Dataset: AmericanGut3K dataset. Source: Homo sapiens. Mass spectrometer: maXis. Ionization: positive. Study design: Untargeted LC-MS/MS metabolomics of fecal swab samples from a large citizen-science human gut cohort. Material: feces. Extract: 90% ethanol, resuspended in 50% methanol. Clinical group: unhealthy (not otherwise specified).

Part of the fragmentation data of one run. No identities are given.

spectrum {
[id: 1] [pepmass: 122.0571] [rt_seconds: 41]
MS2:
113.9622 <6>
122.0578 <100>
}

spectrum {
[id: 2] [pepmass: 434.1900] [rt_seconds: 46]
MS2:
169.1058 <10>
235.0587 <6>
256.2661 <6>
322.9798 <8>
340.8021 <7>
357.1428 <8>
364.1922 <6>
394.1898 <6>
423.8246 <7>
434.1897 <100>
}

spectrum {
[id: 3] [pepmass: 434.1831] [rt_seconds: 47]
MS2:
166.0889 <19>
201.0656 <11>
225.1700 <8>
276.9210 <9>
291.1863 <11>
306.1280 <8>
387.2427 <9>
393.1977 <10>
417.7556 <10>
434.1891 <100>
}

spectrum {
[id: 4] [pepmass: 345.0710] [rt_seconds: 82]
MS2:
191.0693 <13>
220.0567 <14>
248.0491 <11>
263.0432 <33>
264.0516 <16>
309.0477 <68>
310.0550 <26>
327.0619 <55>
328.0562 <15>
345.0738 <100>
}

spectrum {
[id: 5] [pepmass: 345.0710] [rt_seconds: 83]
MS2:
191.0601 <8>
235.0493 <9>
236.0063 <8>
263.0488 <31>
291.0395 <10>
298.0991 <11>
309.0491 <56>
327.0339 <9>
327.0650 <100>
345.0720 <29>
}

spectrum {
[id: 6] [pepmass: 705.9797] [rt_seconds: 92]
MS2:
84.0804 <14>
270.9216 <9>
451.4372 <8>
567.9495 <9>
598.4466 <11>
603.0292 <10>
644.0056 <100>
645.0260 <27>
645.9954 <8>
705.9800 <21>
}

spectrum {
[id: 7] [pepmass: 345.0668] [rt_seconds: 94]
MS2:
179.0556 <17>
207.0553 <38>
235.0597 <12>
263.0446 <64>
291.0385 <24>
292.0455 <10>
309.0476 <61>
310.0551 <8>
327.0612 <100>
333.0840 <10>
}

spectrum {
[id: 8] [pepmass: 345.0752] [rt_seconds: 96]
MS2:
235.0533 <20>
263.0444 <20>
270.0698 <10>
291.0387 <21>
309.0521 <47>
310.0564 <8>
325.8960 <10>
327.0606 <50>
328.0614 <17>
345.0728 <100>
}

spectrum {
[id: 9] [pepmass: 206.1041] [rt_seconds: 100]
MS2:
118.0661 <12>
132.0853 <3>
142.0646 <5>
144.0831 <11>
146.0595 <43>
159.0971 <5>
170.0594 <5>
188.0131 <5>
188.0704 <100>
189.0735 <12>
}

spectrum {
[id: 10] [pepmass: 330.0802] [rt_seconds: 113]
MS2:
180.0447 <8>
209.0727 <13>
249.0624 <15>
250.0657 <11>
265.0591 <18>
293.0558 <58>
294.0573 <11>
311.0649 <100>
312.0683 <25>
330.0822 <27>
}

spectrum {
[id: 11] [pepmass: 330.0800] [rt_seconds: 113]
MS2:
192.0671 <8>
196.0402 <8>
221.0722 <5>
249.0658 <14>
265.0600 <18>
293.0550 <78>
294.0592 <14>
311.0653 <100>
312.0698 <16>
330.0820 <25>
}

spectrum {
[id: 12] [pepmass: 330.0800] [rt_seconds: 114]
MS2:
193.0758 <5>
196.0408 <6>
209.0718 <6>
249.0675 <18>
265.0611 <20>
293.0557 <75>
294.0594 <13>
311.0657 <100>
312.0686 <16>
330.0795 <19>
}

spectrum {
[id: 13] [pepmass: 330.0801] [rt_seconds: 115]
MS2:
192.0677 <4>
196.0394 <6>
209.0705 <6>
249.0658 <14>
265.0612 <18>
293.0555 <71>
294.0580 <14>
311.0663 <100>
312.0693 <19>
330.0800 <19>
}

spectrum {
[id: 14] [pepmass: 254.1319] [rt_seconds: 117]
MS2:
89.0584 <39>
103.0364 <83>
121.0847 <35>
131.0713 <32>
133.0855 <60>
148.0721 <13>
177.1105 <19>
207.1245 <33>
235.1171 <28>
239.1492 <100>
}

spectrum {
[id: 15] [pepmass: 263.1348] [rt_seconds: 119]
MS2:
131.0590 <5>
170.0392 <4>
209.9286 <6>
217.1334 <4>
242.2355 <5>
245.9364 <4>
258.0269 <9>
259.1351 <5>
261.1310 <100>
263.1344 <32>
}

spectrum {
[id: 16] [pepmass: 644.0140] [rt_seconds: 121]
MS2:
233.9986 <8>
339.0152 <7>
427.9915 <7>
453.9681 <7>
470.7901 <10>
547.9734 <7>
569.0406 <9>
629.1086 <8>
640.9829 <15>
644.0126 <100>
}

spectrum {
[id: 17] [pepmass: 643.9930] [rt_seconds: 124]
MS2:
169.9827 <32>
226.0374 <29>
298.0397 <27>
353.9566 <30>
472.3662 <32>
526.3785 <65>
527.3319 <43>
577.0715 <32>
602.0161 <100>
641.0222 <71>
}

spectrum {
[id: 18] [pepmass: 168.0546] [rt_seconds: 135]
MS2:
84.9595 <11>
117.0375 <10>
125.9865 <10>
126.0442 <17>
139.0536 <22>
146.0471 <7>
148.0572 <23>
151.0300 <4>
155.0428 <4>
168.0550 <100>
}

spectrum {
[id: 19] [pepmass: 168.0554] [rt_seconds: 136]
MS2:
84.9581 <24>
102.9688 <9>
105.0435 <9>
125.9891 <28>
126.0456 <10>
133.0377 <14>
145.0249 <14>
148.0549 <19>
162.0070 <13>
168.0539 <100>
}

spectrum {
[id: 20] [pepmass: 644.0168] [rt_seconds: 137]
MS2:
126.0895 <11>
181.0757 <11>
194.0382 <11>
310.0349 <11>
329.9591 <12>
411.0304 <10>
457.8713 <10>
483.1318 <13>
567.8997 <11>
644.0207 <100>
}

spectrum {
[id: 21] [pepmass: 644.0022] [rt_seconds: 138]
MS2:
118.9906 <11>
133.0999 <11>
192.8804 <10>
245.9400 <18>
525.3521 <10>
550.8867 <10>
558.0187 <12>
606.1222 <14>
641.0176 <10>
644.0070 <100>
}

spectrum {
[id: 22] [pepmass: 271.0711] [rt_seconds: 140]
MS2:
169.0806 <13>
179.0632 <8>
197.0669 <25>
206.8945 <7>
209.0621 <7>
225.0654 <16>
253.0584 <100>
254.0672 <11>
255.0689 <9>
271.0748 <66>
}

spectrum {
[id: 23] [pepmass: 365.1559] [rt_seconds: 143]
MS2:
121.0132 <2>
187.0558 <3>
281.2473 <3>
302.1517 <3>
305.1605 <7>
305.2200 <2>
336.9509 <3>
363.1169 <3>
363.1642 <90>
365.1582 <100>
}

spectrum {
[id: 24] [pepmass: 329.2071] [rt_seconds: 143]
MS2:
89.0588 <85>
90.0617 <5>
133.0850 <100>
134.0879 <11>
177.1120 <34>
178.1184 <5>
221.1383 <7>
239.1484 <9>
283.1775 <6>
327.2004 <92>
}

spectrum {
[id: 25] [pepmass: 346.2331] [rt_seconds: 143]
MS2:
89.0589 <42>
133.0854 <51>
134.0890 <5>
177.1115 <23>
221.1374 <7>
283.1737 <6>
327.2007 <100>
328.2048 <30>
329.2052 <5>
344.2295 <7>
}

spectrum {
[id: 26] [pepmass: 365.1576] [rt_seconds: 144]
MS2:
305.1576 <6>
363.1625 <100>
365.1599 <14>
}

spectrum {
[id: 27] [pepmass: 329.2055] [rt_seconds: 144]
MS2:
89.0589 <97>
90.0611 <4>
133.0857 <93>
134.0869 <8>
177.1115 <28>
221.1390 <9>
239.1459 <7>
283.1762 <5>
327.2010 <100>
329.2046 <5>
}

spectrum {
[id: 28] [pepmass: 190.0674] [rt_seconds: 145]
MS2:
125.0414 <3>
126.0436 <2>
138.0322 <2>
139.0535 <7>
148.0550 <7>
160.8872 <3>
161.0637 <18>
164.0343 <5>
170.9995 <2>
190.0672 <100>
}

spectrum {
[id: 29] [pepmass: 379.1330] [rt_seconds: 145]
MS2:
277.0954 <4>
319.1358 <17>
320.1416 <3>
321.1324 <3>
377.1430 <100>
379.1321 <31>
}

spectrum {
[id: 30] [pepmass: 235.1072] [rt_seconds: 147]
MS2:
132.0699 <7>
132.8532 <6>
133.0751 <6>
173.1079 <10>
179.0467 <5>
205.0675 <4>
217.0980 <24>
218.0936 <5>
218.1664 <4>
235.1048 <100>
}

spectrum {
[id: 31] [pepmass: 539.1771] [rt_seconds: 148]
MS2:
137.1358 <8>
229.0230 <11>
375.0602 <11>
405.2393 <10>
445.7717 <11>
459.2139 <10>
464.3452 <10>
478.2605 <8>
516.7804 <10>
539.1765 <100>
}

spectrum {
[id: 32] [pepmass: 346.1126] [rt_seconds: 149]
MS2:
139.8816 <11>
209.0712 <53>
210.0726 <15>
221.0714 <25>
237.0677 <59>
265.0621 <80>
266.0661 <20>
283.0701 <100>
327.0923 <30>
346.1088 <30>
}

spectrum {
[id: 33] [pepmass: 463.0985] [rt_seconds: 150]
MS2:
246.1346 <7>
261.1316 <8>
268.9430 <7>
292.0453 <14>
326.9873 <7>
393.2069 <14>
427.0768 <13>
445.0901 <16>
461.1677 <7>
463.0995 <100>
}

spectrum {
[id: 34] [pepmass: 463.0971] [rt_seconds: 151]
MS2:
89.0634 <12>
159.1148 <11>
164.9868 <10>
283.1134 <10>
294.0523 <17>
371.2249 <19>
393.2071 <36>
409.0700 <14>
461.2386 <10>
463.0990 <100>
}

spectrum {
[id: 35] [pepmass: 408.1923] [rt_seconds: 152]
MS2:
343.0681 <3>
349.1832 <61>
350.1868 <9>
351.1918 <4>
371.0626 <5>
372.0712 <3>
389.0765 <7>
390.0765 <3>
408.1918 <100>
}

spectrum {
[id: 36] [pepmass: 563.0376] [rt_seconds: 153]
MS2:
156.0122 <5>
271.0284 <6>
293.0150 <100>
293.1027 <4>
294.0171 <15>
295.0072 <14>
311.0255 <8>
345.0048 <6>
481.2667 <5>
516.0838 <2>
}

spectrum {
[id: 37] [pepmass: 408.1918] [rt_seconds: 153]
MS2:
287.0834 <7>
327.0718 <7>
343.0709 <13>
349.1833 <56>
350.1882 <8>
371.0659 <44>
372.0711 <8>
389.0753 <53>
390.0808 <16>
408.1914 <100>
}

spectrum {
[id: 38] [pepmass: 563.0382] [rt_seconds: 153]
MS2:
156.0090 <3>
271.0312 <7>
273.0410 <3>
275.1032 <3>
293.0132 <100>
294.0185 <12>
295.0060 <8>
311.0297 <8>
363.0101 <3>
481.2640 <12>
}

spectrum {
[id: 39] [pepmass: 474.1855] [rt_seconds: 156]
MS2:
189.0863 <12>
227.0775 <14>
283.0699 <58>
291.0397 <15>
292.0329 <13>
301.0820 <53>
319.0410 <13>
319.0967 <100>
320.0933 <45>
456.1825 <14>
}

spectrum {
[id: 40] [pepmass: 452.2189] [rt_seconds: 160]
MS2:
393.2094 <53>
394.2110 <9>
452.2190 <100>
}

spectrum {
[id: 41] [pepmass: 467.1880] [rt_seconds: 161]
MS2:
349.1830 <3>
407.1885 <15>
408.1923 <4>
465.1945 <100>
467.1921 <16>
}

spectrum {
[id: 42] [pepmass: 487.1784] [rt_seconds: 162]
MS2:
82.0648 <9>
235.9773 <12>
253.0168 <9>
301.0117 <12>
316.3246 <12>
429.1725 <42>
430.1751 <23>
445.1846 <14>
484.2224 <12>
487.1763 <100>
}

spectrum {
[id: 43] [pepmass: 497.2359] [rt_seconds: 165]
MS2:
437.2355 <14>
495.1851 <4>
495.2410 <100>
497.2377 <54>
}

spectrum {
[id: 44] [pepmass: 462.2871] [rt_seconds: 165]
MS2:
89.0590 <98>
90.0617 <9>
133.0853 <100>
134.0885 <11>
177.1117 <41>
178.1154 <12>
221.1384 <14>
265.1657 <5>
459.2780 <43>
460.2840 <31>
}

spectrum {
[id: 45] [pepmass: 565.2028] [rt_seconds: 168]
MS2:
235.0582 <6>
263.0450 <19>
264.0496 <9>
291.0388 <43>
292.0458 <12>
309.0509 <100>
310.0520 <18>
311.0562 <5>
327.0641 <14>
565.2041 <99>
}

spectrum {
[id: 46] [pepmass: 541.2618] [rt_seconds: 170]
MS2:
481.2607 <11>
482.2580 <3>
539.2670 <97>
541.2629 <100>
}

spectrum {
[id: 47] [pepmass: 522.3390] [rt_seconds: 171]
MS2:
89.0587 <43>
133.0856 <51>
134.0884 <4>
177.1119 <20>
221.1385 <6>
503.3067 <100>
504.3097 <20>
505.3133 <4>
520.3327 <91>
522.3387 <6>
}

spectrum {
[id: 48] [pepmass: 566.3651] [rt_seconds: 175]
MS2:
89.0588 <30>
133.0854 <33>
177.1118 <15>
221.1382 <5>
265.1654 <3>
547.3328 <69>
548.3362 <20>
549.3389 <3>
564.3594 <100>
566.3654 <6>
}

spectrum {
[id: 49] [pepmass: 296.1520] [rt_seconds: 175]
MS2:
120.0476 <10>
129.0509 <8>
144.0453 <6>
207.0537 <12>
216.9623 <7>
227.0677 <7>
245.0734 <8>
251.0804 <8>
294.1450 <57>
296.1521 <100>
}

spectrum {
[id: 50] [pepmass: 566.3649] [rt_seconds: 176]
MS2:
89.0591 <30>
133.0857 <32>
177.1120 <14>
221.1389 <4>
265.1642 <4>
547.3312 <63>
548.3354 <15>
549.3382 <5>
564.3589 <100>
566.3658 <5>
}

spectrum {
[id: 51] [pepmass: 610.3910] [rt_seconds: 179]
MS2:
87.0436 <3>
89.0589 <28>
133.0855 <28>
177.1120 <10>
221.1371 <3>
591.3582 <47>
592.3632 <11>
593.3624 <4>
608.3851 <100>
610.3909 <7>
}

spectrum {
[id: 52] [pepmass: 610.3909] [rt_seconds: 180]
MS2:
89.0588 <33>
133.0858 <28>
177.1118 <11>
221.1382 <3>
265.1679 <3>
591.3588 <43>
592.3648 <12>
593.3617 <3>
608.3850 <100>
610.3918 <7>
}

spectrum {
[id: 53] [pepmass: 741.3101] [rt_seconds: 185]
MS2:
219.0562 <5>
263.0432 <17>
291.0398 <57>
292.0375 <5>
309.0067 <5>
309.0506 <100>
310.0551 <19>
311.0639 <11>
327.0614 <14>
741.3047 <74>
}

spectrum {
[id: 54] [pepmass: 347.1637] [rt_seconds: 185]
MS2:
91.0654 <5>
147.0349 <12>
167.9436 <6>
172.0789 <7>
179.0083 <6>
204.0730 <5>
321.1042 <6>
323.1989 <5>
326.1389 <6>
347.1679 <100>
}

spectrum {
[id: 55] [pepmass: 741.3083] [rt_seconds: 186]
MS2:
235.0528 <6>
263.0482 <15>
291.0411 <26>
292.0433 <8>
309.0505 <100>
310.0578 <15>
311.0627 <5>
327.0606 <10>
723.2941 <7>
741.3073 <71>
}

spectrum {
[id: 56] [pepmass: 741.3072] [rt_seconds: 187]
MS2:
235.0528 <5>
263.0461 <23>
291.0402 <37>
309.0506 <100>
310.0540 <20>
311.0638 <8>
327.0603 <9>
441.1813 <6>
468.0734 <5>
741.3066 <57>
}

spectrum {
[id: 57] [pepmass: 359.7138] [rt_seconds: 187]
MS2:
89.0590 <100>
133.0847 <92>
144.0771 <28>
166.0902 <48>
177.1134 <26>
188.1014 <74>
207.0542 <29>
210.1177 <33>
337.1694 <17>
351.1997 <30>
}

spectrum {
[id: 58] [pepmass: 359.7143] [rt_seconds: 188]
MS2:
89.0586 <100>
133.0853 <39>
144.0770 <61>
166.0912 <52>
177.1104 <25>
188.1026 <61>
207.0504 <15>
221.1398 <16>
351.2019 <40>
351.7007 <27>
}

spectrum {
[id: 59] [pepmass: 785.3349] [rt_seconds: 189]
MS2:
263.0448 <13>
291.0393 <19>
292.0452 <6>
309.0513 <76>
310.0550 <10>
311.0616 <4>
327.0612 <9>
328.0616 <4>
767.3200 <5>
785.3325 <100>
}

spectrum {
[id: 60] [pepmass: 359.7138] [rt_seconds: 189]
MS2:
89.0586 <100>
103.0372 <30>
133.0855 <70>
144.0786 <40>
166.0878 <31>
173.0802 <32>
188.0982 <26>
221.1478 <22>
232.1327 <36>
351.1955 <55>
}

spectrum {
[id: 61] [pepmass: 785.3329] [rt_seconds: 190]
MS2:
133.0823 <6>
235.0487 <18>
263.0404 <14>
291.0381 <30>
292.0398 <7>
309.0494 <100>
310.0559 <11>
311.0739 <5>
327.0614 <14>
785.3358 <67>
}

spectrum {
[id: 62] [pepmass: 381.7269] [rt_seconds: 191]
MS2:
89.0592 <100>
133.0853 <78>
144.0770 <64>
166.0903 <97>
177.1133 <36>
188.1019 <93>
210.1165 <31>
232.1290 <44>
321.1260 <20>
373.2151 <71>
}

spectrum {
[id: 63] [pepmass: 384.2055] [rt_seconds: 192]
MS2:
89.0585 <12>
133.0868 <9>
144.0710 <5>
166.0889 <6>
167.0914 <3>
177.1154 <3>
210.1139 <5>
381.6990 <7>
382.1983 <8>
384.2056 <100>
}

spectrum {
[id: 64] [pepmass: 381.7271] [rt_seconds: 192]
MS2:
89.0577 <100>
133.0842 <42>
144.0776 <38>
166.0888 <44>
177.1143 <24>
188.1045 <36>
210.1188 <33>
232.1300 <45>
254.1422 <25>
373.2156 <56>
}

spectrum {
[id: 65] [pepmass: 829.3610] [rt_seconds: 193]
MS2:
263.0459 <15>
291.0409 <22>
292.0451 <7>
309.0503 <100>
310.0536 <20>
311.0656 <6>
327.0633 <16>
503.3118 <6>
811.3521 <8>
829.3590 <78>
}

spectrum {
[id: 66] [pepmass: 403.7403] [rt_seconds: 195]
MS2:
89.0592 <100>
133.0853 <63>
166.0902 <53>
177.1120 <27>
188.1025 <44>
210.1171 <38>
221.1371 <20>
232.1323 <37>
395.2292 <57>
395.7324 <31>
}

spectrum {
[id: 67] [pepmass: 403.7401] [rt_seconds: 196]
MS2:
89.0578 <100>
124.0797 <38>
133.0846 <55>
173.0827 <32>
177.1093 <49>
188.1031 <38>
210.1137 <68>
232.1268 <38>
277.0988 <39>
395.2303 <83>
}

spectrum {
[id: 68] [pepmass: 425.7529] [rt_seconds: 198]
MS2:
89.0586 <100>
133.0853 <82>
144.0769 <32>
166.0891 <61>
188.1044 <82>
210.1159 <51>
232.1289 <46>
254.1462 <69>
417.2461 <73>
417.7407 <42>
}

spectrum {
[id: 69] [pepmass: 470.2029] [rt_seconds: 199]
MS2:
194.0465 <13>
263.0486 <17>
274.1033 <22>
282.1223 <13>
291.0422 <43>
292.0387 <12>
309.0526 <71>
310.0529 <20>
461.2054 <16>
470.2000 <100>
}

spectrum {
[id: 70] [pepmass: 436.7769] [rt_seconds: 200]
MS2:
89.0586 <100>
102.0661 <13>
133.0857 <78>
144.0787 <15>
155.1008 <16>
177.1120 <42>
199.1291 <17>
221.1395 <41>
428.2668 <13>
435.2235 <32>
}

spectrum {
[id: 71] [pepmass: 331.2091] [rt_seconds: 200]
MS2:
171.1105 <3>
201.0348 <3>
256.0715 <3>
275.1086 <3>
301.0038 <4>
313.1625 <3>
317.7881 <3>
329.1933 <15>
329.2303 <3>
331.2097 <100>
}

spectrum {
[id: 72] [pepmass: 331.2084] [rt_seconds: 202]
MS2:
128.0023 <1>
163.0257 <1>
215.0195 <2>
218.1694 <2>
293.1281 <2>
305.0509 <1>
307.2003 <2>
315.1245 <1>
329.1877 <12>
331.2097 <100>
}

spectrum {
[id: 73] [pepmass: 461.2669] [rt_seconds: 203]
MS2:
89.0591 <100>
133.0854 <69>
144.0771 <30>
166.0902 <23>
177.1121 <48>
188.1044 <40>
199.1270 <16>
210.1142 <20>
221.1382 <23>
243.1530 <22>
}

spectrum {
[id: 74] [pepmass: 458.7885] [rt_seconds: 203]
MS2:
89.0593 <100>
133.0853 <63>
144.0775 <19>
155.0983 <20>
166.0907 <21>
177.1107 <64>
188.1043 <34>
199.1260 <29>
221.1382 <36>
457.2312 <28>
}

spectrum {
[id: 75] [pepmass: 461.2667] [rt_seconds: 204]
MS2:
89.0593 <100>
102.0679 <16>
133.0850 <72>
144.0763 <44>
166.0906 <78>
173.0737 <20>
177.1132 <60>
188.1006 <51>
210.1182 <29>
461.2719 <30>
}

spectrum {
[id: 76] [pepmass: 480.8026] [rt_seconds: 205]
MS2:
89.0588 <95>
133.0848 <100>
144.0737 <21>
166.0905 <25>
177.1109 <59>
199.1311 <26>
221.1371 <22>
243.1519 <15>
265.1648 <15>
479.2468 <67>
}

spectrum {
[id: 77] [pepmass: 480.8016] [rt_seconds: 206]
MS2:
89.0588 <100>
133.0846 <76>
144.0773 <16>
155.1021 <13>
166.0888 <31>
177.1123 <34>
199.1275 <14>
221.1393 <16>
232.1277 <24>
243.1472 <19>
}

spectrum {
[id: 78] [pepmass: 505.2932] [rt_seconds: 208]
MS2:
89.0589 <54>
133.0852 <100>
144.0784 <18>
166.0892 <18>
177.1105 <46>
188.1035 <59>
210.1167 <25>
221.1395 <25>
232.1334 <15>
254.1442 <11>
}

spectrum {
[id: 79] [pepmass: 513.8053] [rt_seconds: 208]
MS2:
89.0592 <100>
133.0834 <70>
166.0880 <73>
177.1113 <47>
188.1057 <20>
210.1156 <68>
232.1283 <31>
503.3176 <27>
505.2918 <70>
505.7904 <42>
}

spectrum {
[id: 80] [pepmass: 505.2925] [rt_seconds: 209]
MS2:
89.0584 <66>
133.0853 <100>
144.0766 <42>
166.0921 <39>
177.1125 <57>
188.1020 <29>
199.1279 <20>
210.1157 <19>
221.1364 <18>
254.1487 <15>
}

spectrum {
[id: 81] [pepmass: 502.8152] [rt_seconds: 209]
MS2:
89.0584 <100>
102.0683 <27>
103.0394 <30>
124.0807 <38>
133.0853 <99>
144.0745 <29>
166.0903 <33>
177.1132 <62>
221.1381 <45>
501.2620 <38>
}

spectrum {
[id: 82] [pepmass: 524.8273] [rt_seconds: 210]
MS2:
89.0589 <72>
133.0873 <100>
166.0905 <21>
177.1125 <35>
188.1036 <14>
210.1156 <15>
221.1404 <18>
243.1543 <17>
309.1900 <11>
523.2748 <38>
}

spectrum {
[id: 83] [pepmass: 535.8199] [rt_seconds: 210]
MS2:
87.0427 <24>
89.0587 <100>
133.0852 <86>
144.0766 <28>
166.0884 <32>
188.1022 <29>
193.0542 <19>
221.1427 <22>
232.1309 <23>
527.3029 <64>
}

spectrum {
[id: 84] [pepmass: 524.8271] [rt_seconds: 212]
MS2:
89.0592 <67>
133.0854 <100>
146.1091 <10>
177.1122 <62>
178.1158 <14>
210.1182 <28>
243.1499 <11>
265.1640 <13>
303.1422 <14>
342.0801 <15>
}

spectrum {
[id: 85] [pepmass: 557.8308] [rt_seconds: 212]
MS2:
89.0594 <47>
133.0856 <55>
177.1124 <32>
188.1000 <21>
210.1158 <30>
232.1339 <27>
546.8434 <23>
549.3224 <100>
549.8227 <31>
557.8267 <66>
}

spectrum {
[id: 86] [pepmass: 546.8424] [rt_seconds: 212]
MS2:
89.0583 <81>
133.0852 <100>
144.0765 <25>
188.1045 <29>
221.1390 <24>
243.1534 <21>
265.1647 <37>
283.1788 <19>
371.2390 <21>
545.2855 <57>
}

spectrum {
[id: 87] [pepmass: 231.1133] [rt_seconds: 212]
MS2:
81.0538 <4>
131.0819 <4>
160.0270 <5>
173.0894 <7>
187.0895 <10>
188.1090 <5>
205.0203 <4>
215.0763 <4>
216.0889 <17>
231.1104 <100>
}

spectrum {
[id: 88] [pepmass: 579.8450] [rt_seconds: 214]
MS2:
89.0595 <54>
133.0874 <72>
177.1098 <52>
188.1049 <22>
221.1393 <25>
568.8452 <28>
571.3309 <78>
571.8358 <65>
577.8639 <18>
579.8395 <100>
}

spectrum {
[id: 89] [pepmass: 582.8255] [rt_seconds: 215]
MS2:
89.0589 <18>
133.0854 <49>
193.0519 <13>
232.1371 <21>
571.3337 <19>
571.8342 <16>
579.8299 <18>
580.3516 <33>
580.8620 <14>
582.8244 <100>
}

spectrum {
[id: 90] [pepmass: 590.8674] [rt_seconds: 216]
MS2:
89.0592 <100>
133.0852 <100>
155.0989 <17>
177.1128 <62>
188.1060 <17>
210.1189 <31>
221.1415 <32>
232.1296 <27>
589.3121 <47>
590.8639 <20>
}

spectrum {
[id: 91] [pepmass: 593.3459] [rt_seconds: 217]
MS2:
87.0419 <18>
89.0582 <87>
133.0850 <100>
177.1092 <51>
188.1024 <28>
210.1157 <28>
254.1446 <38>
265.1671 <16>
276.1561 <21>
590.3171 <18>
}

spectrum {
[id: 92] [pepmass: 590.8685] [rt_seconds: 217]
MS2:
80.0547 <15>
89.0586 <75>
133.0858 <100>
166.0918 <25>
177.1096 <25>
188.1041 <33>
210.1133 <15>
265.1587 <18>
489.2051 <15>
589.3141 <36>
}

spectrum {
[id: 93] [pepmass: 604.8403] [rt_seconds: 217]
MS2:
89.0592 <16>
133.0854 <18>
177.1135 <15>
276.1511 <10>
593.3441 <30>
593.8478 <15>
601.8539 <73>
602.3634 <29>
602.8698 <14>
604.8397 <100>
}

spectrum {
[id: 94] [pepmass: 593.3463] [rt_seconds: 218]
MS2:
89.0586 <100>
133.0858 <94>
144.0746 <30>
166.0911 <27>
177.1106 <43>
221.1353 <23>
232.1338 <24>
243.1531 <23>
590.8627 <28>
593.3495 <31>
}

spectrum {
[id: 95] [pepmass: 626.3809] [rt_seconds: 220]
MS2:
89.0587 <16>
133.0852 <20>
177.1120 <13>
199.1251 <11>
243.1510 <8>
245.9386 <10>
541.0120 <13>
623.0321 <100>
624.0339 <35>
624.3761 <9>
}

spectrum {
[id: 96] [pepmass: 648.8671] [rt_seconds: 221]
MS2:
89.0576 <22>
133.0830 <13>
134.0900 <8>
177.1110 <19>
254.1429 <11>
638.3825 <8>
645.8858 <39>
646.3798 <27>
646.8976 <20>
648.8661 <100>
}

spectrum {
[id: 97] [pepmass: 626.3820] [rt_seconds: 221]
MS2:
133.0850 <5>
323.1615 <100>
324.1648 <16>
341.1727 <27>
342.1806 <5>
541.0027 <6>
622.0314 <5>
623.0325 <73>
623.3437 <5>
624.0303 <18>
}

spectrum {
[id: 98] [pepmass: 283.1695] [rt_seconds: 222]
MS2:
83.0484 <23>
121.0636 <26>
135.0811 <12>
147.0817 <33>
148.0864 <17>
171.0781 <12>
196.0870 <11>
201.1279 <20>
265.1562 <16>
283.1712 <100>
}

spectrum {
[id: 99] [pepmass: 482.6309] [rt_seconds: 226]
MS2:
80.0525 <22>
89.0589 <60>
102.0673 <72>
124.0825 <38>
133.0836 <82>
155.0980 <41>
166.0915 <38>
177.1096 <100>
210.1165 <21>
254.1382 <16>
}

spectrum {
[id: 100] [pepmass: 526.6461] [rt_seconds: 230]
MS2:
89.0582 <100>
102.0683 <31>
124.0794 <28>
133.0858 <54>
166.0892 <53>
177.1136 <73>
188.1042 <39>
221.1416 <18>
265.1684 <19>
309.0489 <21>
}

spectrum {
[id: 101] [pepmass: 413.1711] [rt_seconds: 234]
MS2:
265.0623 <8>
333.1622 <16>
375.0557 <6>
377.1521 <66>
378.1550 <12>
395.1607 <85>
396.1636 <21>
397.1588 <6>
411.0876 <12>
413.1687 <100>
}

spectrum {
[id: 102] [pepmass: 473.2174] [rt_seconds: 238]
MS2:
89.0584 <17>
151.0759 <19>
201.1269 <15>
245.1212 <16>
247.1240 <18>
253.1196 <16>
271.1330 <15>
355.1566 <18>
437.1937 <20>
473.2198 <100>
}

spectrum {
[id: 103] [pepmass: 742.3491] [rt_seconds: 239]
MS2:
268.7517 <9>
309.0891 <13>
327.0980 <23>
328.1048 <9>
494.1840 <22>
496.1938 <13>
513.0068 <8>
618.2695 <11>
687.9492 <9>
742.3429 <100>
}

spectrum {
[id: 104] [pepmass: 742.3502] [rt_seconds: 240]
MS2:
273.1643 <11>
309.0857 <28>
327.1020 <21>
494.2040 <24>
495.1945 <17>
593.1700 <12>
739.4025 <32>
740.3839 <12>
740.4239 <16>
742.3468 <100>
}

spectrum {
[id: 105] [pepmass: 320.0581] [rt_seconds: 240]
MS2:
170.0605 <13>
183.0375 <15>
199.0619 <22>
200.0668 <16>
226.0550 <16>
243.0590 <12>
254.0478 <15>
302.0467 <88>
303.0446 <21>
320.0599 <100>
}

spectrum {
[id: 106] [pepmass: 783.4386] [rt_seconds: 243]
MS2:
215.1300 <9>
276.8938 <7>
357.1546 <8>
385.2047 <6>
473.1029 <7>
478.1088 <10>
543.8293 <7>
595.3341 <7>
779.4617 <10>
783.4391 <100>
}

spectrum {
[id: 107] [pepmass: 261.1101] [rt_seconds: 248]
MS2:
95.0807 <100>
152.1107 <55>
190.0648 <79>
203.1063 <60>
208.0834 <71>
239.1126 <76>
}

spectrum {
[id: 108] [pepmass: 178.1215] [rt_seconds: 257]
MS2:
84.9589 <9>
105.0523 <8>
116.9844 <7>
119.0473 <26>
134.9962 <9>
149.0120 <15>
161.0830 <10>
172.9516 <9>
178.1241 <100>
}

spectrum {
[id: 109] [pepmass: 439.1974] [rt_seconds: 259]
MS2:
89.0590 <8>
149.0107 <8>
167.0816 <9>
199.1055 <9>
203.1262 <12>
297.1849 <8>
319.1588 <14>
380.1787 <9>
437.1745 <10>
439.1908 <100>
}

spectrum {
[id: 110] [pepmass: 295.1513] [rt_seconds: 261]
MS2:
123.1171 <3>
135.1144 <3>
151.1139 <3>
153.1255 <15>
154.1314 <6>
175.1090 <5>
179.1823 <3>
235.1281 <13>
237.1828 <3>
295.1536 <100>
}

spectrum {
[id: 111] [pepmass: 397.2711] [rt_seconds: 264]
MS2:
97.1006 <6>
185.1331 <3>
244.2154 <4>
275.0323 <4>
287.0338 <3>
346.9843 <4>
357.2895 <8>
361.1978 <3>
382.3126 <4>
397.2697 <100>
}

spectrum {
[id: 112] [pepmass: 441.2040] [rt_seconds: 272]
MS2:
155.0870 <13>
192.8828 <13>
201.0946 <17>
234.0362 <13>
383.1902 <13>
397.2667 <28>
405.1755 <48>
423.1968 <43>
439.1980 <62>
441.2041 <100>
}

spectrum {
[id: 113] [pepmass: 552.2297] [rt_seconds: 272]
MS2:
395.2220 <33>
413.2316 <21>
414.2350 <17>
431.2478 <16>
493.2020 <17>
511.2027 <18>
512.2131 <17>
529.2148 <100>
530.2182 <42>
547.2238 <16>
}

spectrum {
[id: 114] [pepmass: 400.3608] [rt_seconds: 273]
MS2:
175.1133 <4>
204.9720 <4>
223.0398 <3>
349.1108 <4>
358.9808 <4>
381.9854 <4>
398.2375 <7>
398.2761 <4>
398.3417 <100>
400.3549 <45>
}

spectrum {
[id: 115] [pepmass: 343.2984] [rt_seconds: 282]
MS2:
95.0863 <10>
113.0557 <8>
140.9612 <10>
177.1619 <10>
199.9760 <10>
240.2323 <100>
241.2313 <23>
325.2661 <15>
327.1869 <11>
335.3882 <9>
}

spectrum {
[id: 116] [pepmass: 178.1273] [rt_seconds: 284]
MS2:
84.9600 <21>
91.0528 <25>
119.0046 <20>
119.0485 <100>
123.0417 <22>
131.0034 <35>
149.0073 <22>
159.9693 <18>
167.0166 <38>
172.0423 <15>
}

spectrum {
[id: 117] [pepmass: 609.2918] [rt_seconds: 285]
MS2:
201.1643 <7>
236.0915 <10>
339.2662 <11>
340.2732 <7>
492.3123 <100>
493.3133 <29>
510.3242 <23>
511.3355 <8>
512.3254 <8>
528.3306 <7>
}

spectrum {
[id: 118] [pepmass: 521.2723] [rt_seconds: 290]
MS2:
121.0643 <21>
135.0801 <14>
147.0808 <23>
173.0957 <15>
321.2197 <32>
322.2238 <14>
349.2167 <31>
367.2266 <100>
368.2306 <30>
521.2729 <36>
}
